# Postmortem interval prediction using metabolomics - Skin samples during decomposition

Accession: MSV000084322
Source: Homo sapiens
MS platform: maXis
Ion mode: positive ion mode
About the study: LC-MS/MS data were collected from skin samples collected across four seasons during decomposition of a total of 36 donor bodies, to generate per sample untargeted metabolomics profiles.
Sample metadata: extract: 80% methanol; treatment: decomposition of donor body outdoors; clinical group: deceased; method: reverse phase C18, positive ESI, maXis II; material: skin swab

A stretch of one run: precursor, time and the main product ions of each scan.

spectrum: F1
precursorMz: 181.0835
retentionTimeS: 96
mzs: [86.0725,92.1116,95.0904,105.0702,121.0177,137.1036,159.9623,163.0761,163.0940,163.1294,165.0980,165.1622,179.0606,181.0836]
intensities: [3,2,2,2,2,2,2,2,2,1,3,1,1,100]

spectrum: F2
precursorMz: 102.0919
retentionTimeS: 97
mzs: [100.8424,101.0603,102.0933,102.4519]
intensities: [5,10,100,3]

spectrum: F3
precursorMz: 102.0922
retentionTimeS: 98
mzs: [101.0837,102.0171,102.0618,102.0932]
intensities: [8,5,12,100]

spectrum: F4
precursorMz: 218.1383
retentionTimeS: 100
mzs: [95.0829,105.0298,106.0792,109.1047,118.0876,119.0793,120.0935,154.0856,154.1236,155.1252,166.1158,167.0778,167.0959,172.1312,173.1101,173.1329,182.0856,183.0508,184.1320,185.1082,200.1011,200.1304,202.1551,218.1355]
intensities: [5,2,2,7,3,3,3,4,14,2,2,4,2,68,10,3,2,3,3,2,7,12,3,100]

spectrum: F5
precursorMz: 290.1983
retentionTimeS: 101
mzs: [105.0353,109.0191,127.1049,128.0974,130.1042,132.1014,133.1041,157.1120,158.1118,159.0663,165.0926,169.0807,170.1165,172.1367,175.1052,190.0867,210.0631,230.1507,232.1619,235.0115,242.1235,244.1306,245.1194,265.2361,271.2163,272.1807,288.2010,290.1975]
intensities: [7,6,5,6,6,27,15,6,6,5,9,5,6,6,6,6,6,6,8,6,8,6,7,7,7,18,5,100]

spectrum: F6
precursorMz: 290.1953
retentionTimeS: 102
mzs: [105.0362,107.0677,111.0437,112.1094,131.0485,132.0274,132.0692,132.1060,133.1059,139.0501,159.0600,172.1270,181.0730,200.1055,206.0422,208.0779,209.1094,211.1468,212.0851,228.0377,255.1284,270.1199,272.1422,273.1235,274.1400,283.0131,286.1093,290.1955]
intensities: [5,4,5,4,4,4,6,15,4,4,3,9,5,4,3,3,3,3,3,3,3,4,5,3,3,3,3,100]

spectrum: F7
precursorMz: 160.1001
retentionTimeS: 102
mzs: [84.0792,95.0644,98.0655,98.0990,113.0866,113.1081,115.1140,129.0360,141.0665,141.0968,142.0958,142.1113,142.9991,143.0912]
intensities: [56,58,50,50,59,53,80,80,36,100,54,70,64,41]

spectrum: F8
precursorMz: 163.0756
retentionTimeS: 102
mzs: [100.1175,105.0321,122.0946,140.0244,145.0924,163.0778]
intensities: [8,52,22,15,10,100]

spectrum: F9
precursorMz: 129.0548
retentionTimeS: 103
mzs: [84.0801,100.0898,101.0272,102.0601,110.9980,111.0418,111.0798,129.0541]
intensities: [5,13,6,9,11,20,6,100]

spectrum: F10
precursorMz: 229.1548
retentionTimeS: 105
mzs: [105.0322,116.0707,116.1553,117.0740,123.0753,143.1060,149.0301,149.0536,149.0681,150.0651,153.1272,173.0763,184.0405,185.1690,188.1307,192.1072,202.0612,208.9637,209.1557,210.0724,211.0949,212.1051,212.1266,212.1486,219.0396]
intensities: [40,100,4,9,3,11,9,29,28,8,14,24,4,10,10,11,20,12,12,13,36,28,11,9,11]

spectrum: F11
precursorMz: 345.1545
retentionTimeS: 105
mzs: [90.9844,105.0326,110.0474,110.0742,120.0825,137.0320,156.0777,163.0761,164.0827,169.0701,171.0646,181.0832,190.0894,191.0876,197.0802,210.0897,217.0813,243.0416,244.1804,248.1232,254.1449,255.1247,299.1685,326.1813,327.1230,327.1488,343.1495,345.1583]
intensities: [4,18,5,27,4,5,9,100,17,6,4,7,12,13,10,5,4,4,5,4,5,5,5,5,4,4,7,90]

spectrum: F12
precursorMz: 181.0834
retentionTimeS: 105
mzs: [99.0444,148.9670,159.9632,163.0999,165.0532,181.0856]
intensities: [12,11,16,3,21,100]

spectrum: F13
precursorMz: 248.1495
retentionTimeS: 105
mzs: [97.0613,102.0552,159.0402,160.9716,174.1218,176.0603,188.0938,193.0818,198.1207,203.0557,204.1081,205.1062,209.0695,218.0362,218.1355,219.0847,221.2319,229.1041,229.1414,231.1342]
intensities: [84,100,67,42,73,65,69,46,43,74,54,40,56,35,15,57,19,21,56,63]

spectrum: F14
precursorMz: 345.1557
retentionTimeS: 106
mzs: [101.1035,105.0354,106.0364,110.0468,110.0719,149.0232,149.0664,156.0771,157.0798,163.0747,164.0646,165.0884,168.0165,174.0786,181.1118,183.1124,185.1096,190.0828,210.0890,211.0938,224.1407,227.1116,245.0305,300.0972,323.1720,326.0901,327.1474,345.1562]
intensities: [3,13,5,5,18,3,3,20,3,42,5,4,3,2,4,3,3,11,8,3,3,3,3,3,3,2,4,100]

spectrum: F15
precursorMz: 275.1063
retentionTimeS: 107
mzs: [90.9752,95.0843,117.0703,130.0876,135.0762,142.1221,155.0713,171.0925,182.0673,185.0449,195.1015,200.0305,204.0813,209.8717,210.1488,212.1362,228.1556,230.1178,232.1537,238.1687,245.0309,256.1676,257.1059,258.0662,259.0870,273.1090,273.1667]
intensities: [14,43,36,23,36,41,9,34,37,34,23,9,28,17,35,29,100,18,38,37,34,58,56,33,37,27,59]

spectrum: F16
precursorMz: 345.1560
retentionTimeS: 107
mzs: [105.0345,110.0732,111.0692,116.0753,156.0779,157.0866,163.0712,164.0752,165.0553,165.0891,174.1137,180.0791,181.0455,185.0788,190.0723,210.0800,219.0359,228.0921,229.0853,254.1148,254.1792,268.1095,273.1810,285.0426,288.1992,327.1442,329.2207,345.1536]
intensities: [6,18,5,5,38,6,51,14,5,5,5,4,4,9,6,6,5,4,5,4,4,6,4,4,6,4,7,100]

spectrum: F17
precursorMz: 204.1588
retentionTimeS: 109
mzs: [119.0395,144.1041,156.8466,157.0670,158.0837,158.1535,185.0741,186.1334,188.1525]
intensities: [37,16,11,38,31,100,12,57,24]

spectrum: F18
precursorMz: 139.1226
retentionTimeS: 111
mzs: [97.0699,105.9933,111.0443,111.0710,139.1256]
intensities: [9,14,12,13,100]

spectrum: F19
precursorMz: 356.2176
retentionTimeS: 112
mzs: [85.0656,112.0847,147.0974,157.0793,159.0891,163.1110,166.0788,173.0839,181.0894,183.0658,184.1285,195.0854,200.1693,223.0528,225.1147,235.1221,261.0826,265.1083,294.2109,296.1935,297.2055,304.1597,320.1364,327.1244,338.0902,338.2088,354.2030,356.2187]
intensities: [2,4,2,2,2,2,2,2,4,2,3,2,3,3,3,3,3,2,3,25,8,2,2,2,2,3,2,100]

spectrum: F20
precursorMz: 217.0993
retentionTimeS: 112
mzs: [86.0640,100.1098,105.0266,114.0880,115.9969,116.0547,116.1078,125.0949,133.0670,137.0572,139.0302,144.0802,154.0695,158.1050,161.0740,165.0649,170.0880,170.1536,171.0923,171.1493,172.1345,173.1232,173.1338,185.0390,199.0879,200.0328,200.1344,200.1508]
intensities: [22,20,14,16,17,16,21,20,21,18,23,100,19,16,12,17,23,20,15,14,35,16,23,17,16,20,18,15]

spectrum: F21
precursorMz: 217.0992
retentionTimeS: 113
mzs: [114.0180,125.0191,129.1068,132.0627,140.1279,144.0836,145.0882,163.0241,165.0426,165.0900,170.0396,170.0940,171.1023,172.1228,173.0735,181.0917,183.0235,183.0630,183.0946,188.0605,198.1124,198.1408,199.0985,199.1363,200.1279,207.0368,207.0609,217.0991]
intensities: [9,7,6,6,7,96,21,7,6,8,8,6,8,8,8,7,6,7,15,11,13,6,7,8,14,8,8,100]

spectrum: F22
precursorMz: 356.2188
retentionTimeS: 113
mzs: [95.0629,112.0759,141.0657,155.0740,156.0790,169.0721,181.0847,183.0923,185.0776,199.0755,202.0752,202.1434,213.0803,223.0928,225.0623,227.1312,260.1576,262.0359,283.1538,296.1969,297.1839,321.1881,325.1566,327.1863,339.2097,354.1456,354.2020,356.2176]
intensities: [4,5,3,4,3,3,4,5,4,4,3,3,3,6,5,5,3,3,4,27,7,4,3,5,8,6,13,100]

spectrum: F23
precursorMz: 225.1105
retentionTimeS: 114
mzs: [107.0857,109.0316,109.0659,116.0781,121.0646,131.0821,149.0937,152.0803,164.0545,164.0740,178.1259,179.1312,184.0105,191.1106,197.0971,206.0477,206.0823,207.0739,207.0996,208.1174,208.1458,209.1434,209.1591,223.0984,225.1113]
intensities: [7,2,6,6,10,6,9,8,6,32,6,7,5,6,5,6,6,7,7,7,4,6,6,8,100]

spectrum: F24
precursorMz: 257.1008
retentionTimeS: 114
mzs: [87.0597,105.0445,109.0662,116.1057,124.0811,125.0605,152.0421,160.9968,163.0754,166.0483,175.0789,181.0795,182.0322,182.0581,193.1394,196.0571,196.1806,201.0708,203.0638,210.1066,210.1286,221.0839,239.0821,239.1108,239.1391,239.9130,240.1210,257.1003]
intensities: [8,10,9,5,8,5,10,5,23,8,7,8,7,5,11,5,6,8,4,7,10,11,10,4,7,5,5,100]

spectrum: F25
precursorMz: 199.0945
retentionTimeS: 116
mzs: [85.0222,93.0402,97.9818,103.0459,111.0771,125.0990,128.0692,137.0886,139.0743,155.1048,158.0636,163.0517,172.0575,172.0748,181.0870,181.1779,182.0895,183.1040,191.1177,199.0936]
intensities: [8,7,5,7,7,8,8,6,5,7,9,5,9,7,17,8,7,5,9,100]

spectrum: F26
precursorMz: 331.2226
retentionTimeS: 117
mzs: [89.1118,105.0355,112.0917,128.0728,149.0587,150.0635,158.0605,166.0531,186.1005,188.1218,195.0972,199.0940,200.1063,223.1416,232.1499,251.0645,259.0945,261.0427,268.1990,269.1966,311.1594,312.1874,314.1492,314.2049,315.1358,315.1570,329.1089,331.2218]
intensities: [5,8,5,14,65,11,9,6,6,6,9,8,6,5,5,5,5,5,8,6,7,5,7,5,8,6,6,100]

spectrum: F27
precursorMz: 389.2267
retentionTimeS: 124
mzs: [112.1089,113.0601,128.0732,130.0854,142.0892,147.1135,172.1197,184.1343,186.0490,186.0734,187.1810,188.1180,189.1332,190.0755,190.1446,203.1046,203.1436,227.0905,243.0787,247.0614,262.1653,268.1923,326.1960,331.2091,347.2231,371.1164,373.2410,389.2260]
intensities: [4,5,4,18,7,9,3,6,3,6,11,4,3,3,34,6,3,4,3,3,3,5,4,7,4,3,3,100]

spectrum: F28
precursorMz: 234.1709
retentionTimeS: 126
mzs: [110.0627,116.0703,124.0460,129.0129,132.0267,132.0618,149.0591,151.1118,154.1269,156.1387,157.1449,170.1535,172.0945,172.1347,173.0044,173.0695,173.1406,174.1458,187.0837,187.1237,191.0291,199.0671,199.1330,205.0704,216.1553,217.0351,217.1626,234.1691]
intensities: [4,3,3,4,3,3,3,3,5,3,3,3,3,62,3,4,5,5,3,6,3,3,3,2,25,3,14,100]

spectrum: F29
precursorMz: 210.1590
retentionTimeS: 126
mzs: [82.0504,87.0343,91.0546,95.0602,95.0775,105.0052,105.0340,106.0276,111.0763,112.0431,112.0871,113.0563,149.0061,149.0586,155.0782,165.0556,165.0786,174.1270,176.1171,179.1028,191.1309,192.1583,193.1242,194.0346,194.1249,208.1342,210.1587]
intensities: [4,3,2,14,2,2,24,1,1,2,9,2,2,29,1,2,2,4,2,3,2,2,3,2,2,2,100]

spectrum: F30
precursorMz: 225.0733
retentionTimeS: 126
mzs: [95.0635,96.0362,110.0237,123.0785,124.1155,127.0814,128.0233,133.0497,137.0862,167.1223,173.0991,179.0624,180.1368,182.0630,183.1361,189.0659,189.1033,193.0928,195.0161,196.0756,197.0778,201.0477,202.0095,207.1060,208.1365,209.0858,218.1125]
intensities: [51,51,82,43,49,62,62,30,52,88,48,65,43,69,51,64,68,77,53,78,45,41,71,51,100,79,40]

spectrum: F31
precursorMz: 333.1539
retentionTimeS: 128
mzs: [105.0319,121.0573,137.0610,143.0715,146.0395,149.0591,150.0615,152.1439,160.0774,160.1047,167.0740,171.0977,178.0601,190.1430,196.0818,196.1002,210.0576,215.0739,224.1582,265.0741,314.2064,315.1288,315.1783,316.1846,317.1414,331.0862,331.2093,333.1549]
intensities: [8,5,6,4,4,100,7,4,5,7,18,5,5,4,6,9,4,7,5,5,14,9,5,15,4,5,4,40]

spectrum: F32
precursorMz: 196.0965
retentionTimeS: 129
mzs: [76.0367,121.0752,125.1037,133.0309,138.0680,139.0780,150.1486,151.0307,152.0658,159.0286,163.1135,168.1315,173.1057,177.0894,193.8659]
intensities: [71,63,84,85,100,69,33,36,60,81,81,62,60,55,31]

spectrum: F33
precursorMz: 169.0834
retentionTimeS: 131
mzs: [81.0322,82.0760,95.0475,95.0742,123.0623,123.0865,125.0597,141.0788,141.0956,151.0479,151.0827,152.1027,153.0930,155.0092,169.0819]
intensities: [30,34,24,26,16,25,34,26,19,26,12,29,11,16,100]

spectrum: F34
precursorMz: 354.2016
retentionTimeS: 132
mzs: [97.0301,102.0624,123.0366,171.1910,182.0296,182.0545,182.0787,195.0989,222.1136,226.0099,262.1019,274.1458,280.0936,289.1362,293.1414,307.1474,318.1703,319.1350,319.1614,334.1518,335.1002,336.1965,337.1273,337.1799,352.1371,352.1874,352.2343,354.2066]
intensities: [6,6,7,7,9,7,9,8,6,7,8,7,7,6,12,7,13,8,8,12,7,11,6,25,9,16,6,100]

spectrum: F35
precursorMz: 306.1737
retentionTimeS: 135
mzs: [105.0318,116.0649,133.0961,178.1665,185.0597,187.1322,196.1316,197.1233,201.1059,214.1453,215.1470,224.1707,230.1770,242.1649,243.1753,244.1771,246.1658,259.0877,270.1708,271.1545,287.2103,288.1516,288.1980,289.1113,304.1367,304.1700,304.2041,306.1754]
intensities: [2,3,2,2,2,3,12,3,2,11,2,10,2,7,3,2,3,2,4,2,2,2,2,2,3,7,4,100]

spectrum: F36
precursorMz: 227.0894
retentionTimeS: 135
mzs: [105.0308,136.1112,137.0647,149.0381,149.0573,155.0854,163.0404,163.1017,167.0722,167.1170,168.0623,171.1466,181.0781,182.0812,182.1582,183.0711,184.1236,185.1368,189.1206,192.1379,195.0653,207.0972,208.0146,208.0414,209.0854,210.1480,211.1018,211.1361]
intensities: [20,24,24,28,47,25,18,18,71,22,19,20,28,23,49,20,83,21,19,21,20,20,21,21,53,100,28,37]

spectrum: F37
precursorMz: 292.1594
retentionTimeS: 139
mzs: [91.0367,95.0488,100.0752,102.0544,103.0645,105.0369,122.0621,130.0699,134.0555,162.0936,166.0932,178.0570,195.1071,209.1063,212.1632,226.1159,230.1811,241.0578,247.1227,272.2002,272.9893,273.1350,273.1708,274.2000,275.0900,278.1295,290.1605,290.2152]
intensities: [12,14,14,18,14,32,12,13,14,17,13,24,17,16,14,12,29,14,14,13,14,18,17,13,17,15,45,100]

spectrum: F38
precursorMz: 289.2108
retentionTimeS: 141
mzs: [100.0792,116.0680,157.0974,172.1331,210.1497,212.1681,216.1287,224.1328,225.0956,226.1838,228.1588,229.1610,229.1997,230.1549,230.1949,242.1717,243.1305,243.1690,252.1482,253.1094,271.0856,271.1191,271.1701,272.1406,272.1778,273.1956,287.1709,289.2076]
intensities: [14,4,5,5,4,15,4,6,6,7,32,9,6,8,5,31,5,5,4,5,5,6,6,9,9,5,6,100]

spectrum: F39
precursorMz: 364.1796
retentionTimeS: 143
mzs: [105.0377,114.0558,117.0574,172.1242,178.0530,179.0562,189.1129,202.1169,208.1319,212.1339,224.0703,224.1648,225.1041,226.1579,233.0725,236.1644,242.1794,272.1555,286.1599,290.1341,300.1760,302.1749,302.2177,318.1793,346.1869,347.1865,362.2384,364.1769]
intensities: [14,5,3,3,18,4,4,3,3,3,3,5,5,3,6,5,5,6,3,3,5,5,4,4,5,4,30,100]

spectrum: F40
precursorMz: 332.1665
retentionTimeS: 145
mzs: [100.0366,115.0810,118.0524,146.0454,149.0595,184.1371,210.1482,215.0828,224.1551,226.1467,227.1730,228.1455,236.1314,240.1574,242.1570,244.1089,268.1564,272.1292,274.2060,286.1636,302.1582,313.1312,313.2153,314.2134,315.1343,330.1649,330.2310,332.1684]
intensities: [10,3,6,27,45,4,4,5,4,4,3,4,3,7,4,3,4,5,3,22,4,4,8,5,4,4,6,100]

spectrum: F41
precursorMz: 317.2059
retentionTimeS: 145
mzs: [100.0824,105.0307,114.0965,128.0733,130.1205,133.0744,141.0001,149.0583,150.0362,150.0694,167.1114,187.1304,189.1032,202.0782,240.1514,242.1720,253.1910,254.1768,259.1134,281.1869,282.1729,298.1977,299.1925,300.1767,301.1090,301.1921,315.1699,317.2076]
intensities: [7,15,7,6,5,5,5,100,5,15,6,5,6,5,6,7,5,12,5,5,5,6,6,20,7,8,12,68]

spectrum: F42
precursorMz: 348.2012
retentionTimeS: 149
mzs: [105.0398,114.0535,130.0557,142.0473,143.0551,156.1123,160.0594,167.0665,174.0806,175.0756,181.0841,207.1181,227.1010,233.0769,259.2012,266.1722,270.1892,271.1022,288.1742,294.1727,300.1755,301.1070,303.1164,328.2080,329.1383,329.2213,330.2076,346.1826]
intensities: [7,10,11,15,9,7,39,19,7,14,11,7,7,10,7,11,10,7,10,7,9,8,13,16,10,8,6,100]

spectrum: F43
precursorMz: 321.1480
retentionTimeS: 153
mzs: [116.0694,116.1093,120.0442,156.1020,157.1077,166.0544,167.0559,168.0476,169.0440,170.0416,174.1070,178.0419,178.0863,189.1117,197.0830,211.1430,234.0360,239.1328,242.1808,257.1017,257.1442,258.1461,285.1333,303.0942,303.1334,304.1421,319.1915,321.1467]
intensities: [5,3,3,6,3,71,5,4,3,7,4,3,9,3,3,30,10,3,4,5,26,3,3,3,9,4,6,100]

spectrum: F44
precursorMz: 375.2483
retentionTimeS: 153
mzs: [114.0521,125.0971,149.0693,156.1045,170.1179,171.1092,173.1239,186.1127,187.1105,188.1275,189.1330,190.1488,199.1118,199.1386,201.1160,217.0664,240.1545,242.1401,254.1676,258.1630,262.1042,315.2221,329.1918,355.2163,357.2132,373.1337,373.2278,375.2522]
intensities: [7,6,5,8,96,9,6,5,10,100,9,7,10,6,6,6,6,9,6,6,7,7,6,6,8,6,22,24]

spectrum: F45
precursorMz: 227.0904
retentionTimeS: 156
mzs: [93.0737,109.0303,116.0552,126.0492,127.0735,127.1136,139.0378,141.0365,142.9754,147.0412,148.0873,149.0625,152.0766,153.0838,171.0829,180.1271,180.1588,182.1213,189.0965,191.1451,192.1028,192.1258,200.1315,209.0847,209.1134,210.1482,211.0943,227.0882]
intensities: [3,3,4,3,6,3,15,3,3,4,3,10,3,3,3,3,3,5,3,3,3,3,6,5,11,3,8,100]

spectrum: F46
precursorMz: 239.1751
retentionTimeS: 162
mzs: [88.1182,109.0680,109.1038,110.0837,117.0914,124.0363,142.0500,163.0735,169.0924,175.0726,177.1365,179.0749,179.1114,192.1437,193.1675,194.1134,195.0980,198.1866,220.1412,221.0848,221.1126,221.1638,222.0683,222.1151,222.1637,223.1403,235.0809,239.1749]
intensities: [1,1,1,1,1,1,1,10,1,2,1,1,1,1,1,1,16,1,2,3,2,15,1,1,3,2,2,100]

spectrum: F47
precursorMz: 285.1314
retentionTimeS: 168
mzs: [100.0701,107.0273,128.1053,159.0950,164.0920,167.1158,170.1241,172.0799,177.0912,181.0845,185.0914,185.1380,204.1115,215.0533,223.1467,226.1389,233.0744,233.1204,251.1215,266.1336,267.1050,268.1200,268.1727,269.1405,269.1934,283.1133,283.1708,285.1300]
intensities: [2,2,2,2,3,2,1,2,3,2,2,2,2,2,2,2,2,2,2,2,3,2,2,2,2,4,14,100]

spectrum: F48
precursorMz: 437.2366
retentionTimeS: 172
mzs: [155.1068,166.0903,173.1223,179.0683,181.0520,193.0915,200.1317,201.0756,201.1117,208.0998,209.1040,212.1292,219.0919,219.1237,220.1251,221.1164,233.0633,233.0858,235.1017,241.0850,249.1481,259.0598,267.1275,309.1105,417.1440,419.2166,435.1764,435.2381]
intensities: [30,18,44,14,21,15,14,13,100,20,13,16,15,64,33,13,17,15,19,16,15,14,17,18,13,22,15,14]

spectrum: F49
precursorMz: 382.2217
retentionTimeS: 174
mzs: [116.0746,121.0662,130.1209,184.1303,185.1170,202.1457,208.0975,215.0810,216.0826,217.0646,217.0859,225.1104,234.0901,252.0865,262.1479,299.1621,304.1914,305.1933,322.1793,322.2007,348.2154,362.1568,364.2126,365.1812,366.1391,380.1625,380.2098,382.2231]
intensities: [3,10,3,2,2,2,3,47,14,8,3,4,2,2,4,2,10,3,4,4,2,2,9,3,2,23,5,100]

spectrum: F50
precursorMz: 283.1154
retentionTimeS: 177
mzs: [93.0623,125.0980,129.0571,132.0929,152.1115,167.1490,168.0353,175.1015,182.0476,182.0709,193.1215,195.0984,205.1262,225.1137,238.1338,239.1249,247.1339,255.1149,264.1163,264.1430,265.1004,265.1439,266.1392,267.1238,267.1786,281.1005,281.1927,283.1149]
intensities: [1,2,1,1,1,1,1,1,1,1,1,2,1,1,1,2,3,3,2,1,2,2,2,2,1,11,2,100]

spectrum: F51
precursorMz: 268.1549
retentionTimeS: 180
mzs: [83.0480,96.0774,97.0259,107.0619,113.0564,124.0174,150.1069,151.0787,153.0899,167.1532,172.0988,176.0956,177.0772,178.0896,181.0964,190.0529,193.0756,206.1170,231.0876,249.1095,249.1548,250.1447,251.1635,252.0882,252.1175,254.0760,266.1954,268.1547]
intensities: [5,5,5,8,6,6,6,5,8,5,6,7,5,6,5,7,9,6,8,16,5,13,10,5,5,5,17,100]
